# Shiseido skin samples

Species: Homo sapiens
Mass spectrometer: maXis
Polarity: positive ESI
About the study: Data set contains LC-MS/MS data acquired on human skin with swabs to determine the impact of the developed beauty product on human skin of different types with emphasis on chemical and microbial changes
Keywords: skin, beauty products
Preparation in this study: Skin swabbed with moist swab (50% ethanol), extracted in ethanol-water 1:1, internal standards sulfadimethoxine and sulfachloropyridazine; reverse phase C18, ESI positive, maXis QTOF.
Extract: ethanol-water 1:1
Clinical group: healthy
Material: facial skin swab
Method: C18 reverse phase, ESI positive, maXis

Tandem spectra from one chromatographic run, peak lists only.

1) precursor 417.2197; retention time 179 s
strong (>30%): 173.077 195.121 217.104 241.107 261.132 305.160 349.185 391.196
medium (5-30%): 133.092 153.053

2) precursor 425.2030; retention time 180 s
strong (>30%): 425.203
medium (5-30%): 89.059 153.053 167.072 173.078 217.105 261.130 305.161 347.174 349.180

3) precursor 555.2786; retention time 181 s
strong (>30%): 133.087 167.066 181.049 343.102 555.283
medium (5-30%): 215.091 417.196 423.201 443.113 477.173

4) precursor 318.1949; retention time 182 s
strong (>30%): 89.060 133.087 177.114 240.084 297.102
medium (5-30%): 102.072 167.032 177.012 197.059 221.140

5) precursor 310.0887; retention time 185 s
strong (>30%): 167.068 310.092
medium (5-30%): 157.992 161.013 181.051 193.083 217.087 234.084 247.971 289.083

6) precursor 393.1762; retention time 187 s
strong (>30%): 167.098 193.088 213.990 233.069 251.077 297.095 348.161 355.130 360.201 370.682

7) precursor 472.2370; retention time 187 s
strong (>30%): 469.728 472.239
medium (5-30%): 153.053 177.113 195.134 239.150 241.105 261.131 349.182 393.210

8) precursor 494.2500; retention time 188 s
strong (>30%): 491.243 494.254
medium (5-30%): 217.108 233.070 261.133 357.112 393.208 458.255 491.742 492.251

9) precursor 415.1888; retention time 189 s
strong (>30%): 392.188 392.689
medium (5-30%): 189.043 207.053 233.068 251.082 277.098 370.174 381.196 381.697

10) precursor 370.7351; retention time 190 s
strong (>30%): 89.059 133.087 177.113
medium (5-30%): 131.071 166.097 199.129 210.115 221.139 283.176 362.222

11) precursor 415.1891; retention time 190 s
strong (>30%): 392.190 392.688
medium (5-30%): 189.041 208.057 251.084 277.096 361.024 381.083 381.196 381.709

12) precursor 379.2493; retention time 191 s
strong (>30%): 89.058 133.085 166.170 177.115 233.068 275.864 278.096 346.152 355.172 359.183

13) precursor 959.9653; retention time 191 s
strong (>30%): 959.970
medium (5-30%): 191.072 195.096 318.027 523.099 552.772 711.949 741.155 820.987 955.417

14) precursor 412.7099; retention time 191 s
strong (>30%): 133.087 381.198 411.189
medium (5-30%): 112.072 159.122 161.063 276.897 320.891 368.878 382.224

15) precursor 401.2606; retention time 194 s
strong (>30%): 133.087 395.226
medium (5-30%): 89.062 177.114 221.139 240.110 254.140 381.195 384.239 384.732

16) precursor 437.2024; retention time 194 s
strong (>30%): 414.200
medium (5-30%): 189.044 207.056 251.082 277.094 303.111 403.210 403.717 414.702 415.201

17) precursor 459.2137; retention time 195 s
strong (>30%): 425.223 436.213 436.715
medium (5-30%): 207.054 233.071 251.079 277.097 414.198 425.724 437.218

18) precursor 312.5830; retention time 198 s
strong (>30%): 181.049
medium (5-30%): 125.017 160.051 181.071 263.121 273.029 291.041 292.073 301.079 310.082

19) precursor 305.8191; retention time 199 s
strong (>30%): 305.820
medium (5-30%): 152.057 207.053 233.067 240.111 249.114 251.080 262.120 271.133
weak (<5%): 287.108

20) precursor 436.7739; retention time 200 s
strong (>30%): 89.081 133.121 177.158 283.247
medium (5-30%): 107.097 134.127 178.167 221.198 327.288 428.875

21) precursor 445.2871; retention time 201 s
strong (>30%): 87.068 89.082 133.125 177.157 232.185 240.173 339.954 389.267
medium (5-30%): 221.192 320.201

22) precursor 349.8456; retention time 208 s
strong (>30%): 349.845
medium (5-30%): 89.061 133.087 177.109 189.045 207.056 218.101 233.069 251.081 277.096

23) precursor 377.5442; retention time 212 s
strong (>30%): 89.060 133.087 177.114 233.072 251.078 277.092
medium (5-30%): 124.083 189.045 207.053 283.177

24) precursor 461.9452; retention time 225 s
strong (>30%): 89.060 133.085 177.112
medium (5-30%): 102.073 134.087 156.103 265.171 283.174 310.122 327.203

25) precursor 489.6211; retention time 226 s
strong (>30%): 89.060 133.087 177.112
medium (5-30%): 102.068 155.102 166.089 221.137 232.129 283.174 327.209

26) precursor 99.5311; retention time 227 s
strong (>30%): 97.029
medium (5-30%): 91.030 91.973
weak (<5%): 88.096

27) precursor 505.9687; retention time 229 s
strong (>30%): 89.062 133.085 177.114
medium (5-30%): 87.051 151.077 166.090 221.141 239.148 277.098 482.149

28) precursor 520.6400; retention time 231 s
strong (>30%): 133.083 177.111 507.508
medium (5-30%): 109.058 133.104 219.144 221.142 378.950 498.498 499.002

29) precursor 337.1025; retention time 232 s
strong (>30%): 121.068 217.064 217.141 265.017 270.922 297.125 297.896 311.185 318.907 335.192

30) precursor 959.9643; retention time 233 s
strong (>30%): 959.966
medium (5-30%): 129.051 231.051 256.067 299.126 426.102 527.313 691.865 708.523 917.122

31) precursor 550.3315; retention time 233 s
strong (>30%): 133.086
medium (5-30%): 89.059 164.105 177.112 208.062 283.180 309.196 339.120 343.102 367.326

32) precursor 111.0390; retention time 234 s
strong (>30%): 79.018 88.022 97.027 99.014
medium (5-30%): 74.977

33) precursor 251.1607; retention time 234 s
strong (>30%): 251.161
medium (5-30%): 109.101 117.996 177.053 195.903 198.928 217.194 228.957 233.046 234.950

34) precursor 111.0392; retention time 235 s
strong (>30%): 88.025 97.027
medium (5-30%): 86.938 88.088 89.927

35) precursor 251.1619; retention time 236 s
strong (>30%): 234.949 251.162
medium (5-30%): 165.114 173.930 184.942 198.933 199.928 208.937 216.090 216.933

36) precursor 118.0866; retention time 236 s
strong (>30%): 118.034 118.086

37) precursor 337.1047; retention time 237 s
strong (>30%): 335.206 337.105
medium (5-30%): 195.179 279.135 299.208 317.219 320.965 330.925 335.166 335.292

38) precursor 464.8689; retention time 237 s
strong (>30%): 133.087 134.086 146.099 215.086 335.697 343.856 368.882 409.069 428.893 463.276

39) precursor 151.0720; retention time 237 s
strong (>30%): 108.091 116.989 134.107 151.075
medium (5-30%): 99.075 107.071 107.089

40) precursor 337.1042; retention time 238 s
strong (>30%): 337.107
medium (5-30%): 111.080 154.092 183.100 231.927 242.055 292.891 306.907 335.123 335.176

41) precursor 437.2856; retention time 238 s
strong (>30%): 435.272 437.286
medium (5-30%): 242.052 253.866 274.073 301.068 370.887 383.650 385.112 395.190

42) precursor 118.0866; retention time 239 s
strong (>30%): 118.087
medium (5-30%): 115.520

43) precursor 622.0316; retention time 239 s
strong (>30%): 622.023
medium (5-30%): 117.091 155.096 392.244 438.339 476.005 540.028 543.669 571.177 582.790

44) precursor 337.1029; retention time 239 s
strong (>30%): 337.105
medium (5-30%): 171.064 217.104 220.050 230.195 276.128 297.897 299.212 328.933 335.198

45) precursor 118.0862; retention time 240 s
strong (>30%): 118.087
medium (5-30%): 118.045

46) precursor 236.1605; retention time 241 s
strong (>30%): 152.090 170.960 213.972

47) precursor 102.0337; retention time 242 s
strong (>30%): 79.019 84.960 88.023
medium (5-30%): 97.032

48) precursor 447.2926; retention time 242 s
strong (>30%): 447.293
medium (5-30%): 445.240
weak (<5%): 182.124 188.095 245.203 249.054 263.912 318.101 363.371 418.856

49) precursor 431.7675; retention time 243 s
strong (>30%): 177.107 195.100 216.007 216.915 226.039 236.088 300.228 327.199 396.730 430.142

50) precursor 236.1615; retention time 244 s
strong (>30%): 236.162
medium (5-30%): 146.066 184.120 212.959 214.036 217.968 218.992 229.956
weak (<5%): 203.947

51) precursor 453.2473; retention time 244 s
strong (>30%): 103.074 117.088 147.107 162.070 195.113 221.132 319.686 359.881 451.225 451.269

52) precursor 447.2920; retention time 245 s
strong (>30%): 447.292
medium (5-30%): 131.060 149.058 300.033 321.298 323.854 367.880
weak (<5%): 167.108 249.088 254.874

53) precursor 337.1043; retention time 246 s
strong (>30%): 139.120 318.919 337.105
medium (5-30%): 225.111 250.156 281.067 303.230 326.929 330.056 335.175

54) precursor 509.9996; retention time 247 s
strong (>30%): 134.066 149.016 167.131 283.176 378.854 477.368 498.490 499.004 507.291 507.506

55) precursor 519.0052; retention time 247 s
strong (>30%): 498.493 507.498
medium (5-30%): 133.155 177.108 181.052 239.143 406.862 503.320 508.005 510.489

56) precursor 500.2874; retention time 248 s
strong (>30%): 87.045 117.097 133.084 166.096 189.112 191.131 349.171 352.103 362.824 366.145

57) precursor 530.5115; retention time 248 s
strong (>30%): 89.061 121.096 133.087 159.036 271.916 382.209 395.476 496.578 507.493 507.995

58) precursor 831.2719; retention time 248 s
strong (>30%): 332.122 336.091 415.126 466.893 480.783 623.271 648.736 813.192 827.975 829.557

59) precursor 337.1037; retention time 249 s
strong (>30%): 337.104
medium (5-30%): 206.886 238.872 250.148 266.007 271.863 288.910 308.911 310.919 317.200

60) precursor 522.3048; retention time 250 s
strong (>30%): 103.078 424.975 433.947 498.499 504.170 507.501 519.295 522.302
medium (5-30%): 395.483 508.008

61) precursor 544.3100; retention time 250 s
strong (>30%): 387.209 498.497 507.498 541.803
medium (5-30%): 103.075 133.088 338.918 516.730 518.995 541.304

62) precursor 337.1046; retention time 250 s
strong (>30%): 337.108
medium (5-30%): 233.110 270.887 292.197 294.368 308.919 317.148 321.045 335.184 335.220

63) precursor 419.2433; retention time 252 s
strong (>30%): 147.103 417.263 419.247
medium (5-30%): 103.077 167.070 228.121 321.379 378.732 380.437 391.350

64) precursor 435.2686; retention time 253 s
strong (>30%): 191.129 435.272
medium (5-30%): 129.091 249.949 323.181 375.894 386.930 412.214 430.274 433.246

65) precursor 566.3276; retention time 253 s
strong (>30%): 177.109 566.328
medium (5-30%): 103.075 117.093 208.060 377.230 391.179 518.613 563.720 564.278

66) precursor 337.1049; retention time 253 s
strong (>30%): 335.223 337.104
medium (5-30%): 168.035 241.107 241.852 281.891 292.104 330.192 335.089 335.177

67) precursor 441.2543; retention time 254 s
strong (>30%): 441.259
medium (5-30%): 87.053 103.065 103.078 163.109 273.122 333.817 347.900 382.342 431.334

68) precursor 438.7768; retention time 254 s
strong (>30%): 89.058 103.078 117.090 133.089 147.098 195.109 235.895 337.238 398.860 436.275

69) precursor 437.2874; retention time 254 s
strong (>30%): 95.086 117.093 182.085 205.143 222.152 260.906 273.090 419.272 432.994 435.266

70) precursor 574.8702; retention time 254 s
strong (>30%): 89.058 103.072 217.131 313.867 315.206 400.917 410.228 476.819 489.851 572.586

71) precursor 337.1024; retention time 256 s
strong (>30%): 337.103
medium (5-30%): 95.015 184.945 188.127 245.871 260.103 290.166 315.926 333.940 335.198

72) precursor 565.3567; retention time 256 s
strong (>30%): 565.359
medium (5-30%): 103.074 133.085 225.003 329.089 425.501 510.040 545.354 558.834 563.352

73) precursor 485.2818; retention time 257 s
strong (>30%): 103.076 485.282
medium (5-30%): 117.094 134.102 189.042 201.114 418.330 465.865 482.806 483.310

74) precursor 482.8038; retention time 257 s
strong (>30%): 89.068 103.076 117.093 133.086 147.102 253.162 262.920 335.157 396.850 477.393

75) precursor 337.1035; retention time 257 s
strong (>30%): 216.038 337.103
medium (5-30%): 183.026 193.122 200.199 252.998 266.892 311.885 317.082 335.190

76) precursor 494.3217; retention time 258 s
strong (>30%): 103.075 492.287
medium (5-30%): 89.059 117.093 147.101 183.104 349.885 389.848 442.867 492.793

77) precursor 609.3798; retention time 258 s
strong (>30%): 609.380
medium (5-30%): 177.112 210.115 232.095 261.141 311.147 322.831 400.844 497.830 561.784

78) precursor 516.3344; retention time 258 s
strong (>30%): 103.075 133.083 147.102 507.499 514.307
medium (5-30%): 89.060 117.096 146.098 177.116 235.155

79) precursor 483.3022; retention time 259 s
strong (>30%): 103.076 167.099 177.106 178.119 336.880 406.877 446.868 447.237 458.930 464.881

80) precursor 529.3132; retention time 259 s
strong (>30%): 103.075 529.307
medium (5-30%): 133.087 147.101 283.175 343.331 395.483 406.351 507.513 526.824

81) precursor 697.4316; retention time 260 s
strong (>30%): 697.433
weak (<5%): 133.088 175.092 209.085 284.183 321.026 398.861 522.209 525.696 604.602

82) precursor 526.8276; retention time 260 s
strong (>30%): 103.075 133.090 147.104 163.098 177.115 191.127 253.876 368.126 525.311 526.833

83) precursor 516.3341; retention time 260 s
strong (>30%): 103.075 133.089 173.094 404.488 420.831 434.496 498.494 499.000 507.496 513.304

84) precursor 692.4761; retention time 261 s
strong (>30%): 692.483
medium (5-30%): 127.075 194.138 276.200 292.893 512.602 560.674 566.810 594.986 656.714

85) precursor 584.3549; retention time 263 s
strong (>30%): 103.073 133.087 147.098 161.119 162.120 177.110 223.152 582.329
medium (5-30%): 89.064 191.125

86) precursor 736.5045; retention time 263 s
strong (>30%): 101.060 103.078 167.076 233.077 271.125 553.298 602.254 736.509
medium (5-30%): 195.122 399.258

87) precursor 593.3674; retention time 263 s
strong (>30%): 103.075 177.112
medium (5-30%): 133.089 147.102 327.197 468.151 501.232 525.529 590.634 591.352

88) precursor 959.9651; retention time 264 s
strong (>30%): 225.078 357.144 393.156 553.807 610.664 630.621 781.133 787.706 942.495 959.965

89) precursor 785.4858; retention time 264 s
strong (>30%): 785.490
medium (5-30%): 215.088
weak (<5%): 326.037 526.657 539.464 598.265 641.861 714.667 729.444 782.607

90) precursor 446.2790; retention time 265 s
strong (>30%): 89.059 103.075 133.083 147.102 177.112 191.129
medium (5-30%): 117.095 199.094 209.136 297.188

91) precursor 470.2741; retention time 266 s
strong (>30%): 470.279
medium (5-30%): 89.062 103.075 147.102 177.116 221.138 297.198 467.265 467.770 468.225

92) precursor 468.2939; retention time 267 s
strong (>30%): 103.076 117.092 147.098
medium (5-30%): 89.058 133.086 177.117 180.101 191.127 235.152 297.204

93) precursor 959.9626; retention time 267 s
strong (>30%): 219.062 428.885 712.156 835.293 956.628 957.627 959.957
medium (5-30%): 399.154 457.836 855.338

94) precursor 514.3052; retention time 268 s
strong (>30%): 514.304
medium (5-30%): 103.078 117.091 147.102 191.128 283.166 511.826 512.321
weak (<5%): 133.083 511.286

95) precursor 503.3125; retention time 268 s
strong (>30%): 103.075 117.089 133.087 147.103
medium (5-30%): 161.123 177.110 191.124 221.146 253.164 503.311

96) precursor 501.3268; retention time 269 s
strong (>30%): 103.076 147.102 177.113
medium (5-30%): 89.062 117.093 133.084 140.030 161.122 191.128 499.299

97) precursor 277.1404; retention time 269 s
strong (>30%): 201.044 277.142
medium (5-30%): 195.074 198.930 219.055 219.082 242.913 260.911
weak (<5%): 165.018 266.952

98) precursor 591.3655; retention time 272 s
strong (>30%): 103.075 117.092 133.084 147.102
medium (5-30%): 89.060 161.118 177.112 191.133 237.131 253.162

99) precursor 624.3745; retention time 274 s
strong (>30%): 621.892 622.025 624.375
medium (5-30%): 89.065 103.075 133.092 177.107 270.798 621.375 622.386

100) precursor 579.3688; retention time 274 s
strong (>30%): 579.369
medium (5-30%): 103.078 118.084 133.087 179.089 217.132 262.162 279.159 523.473 577.341
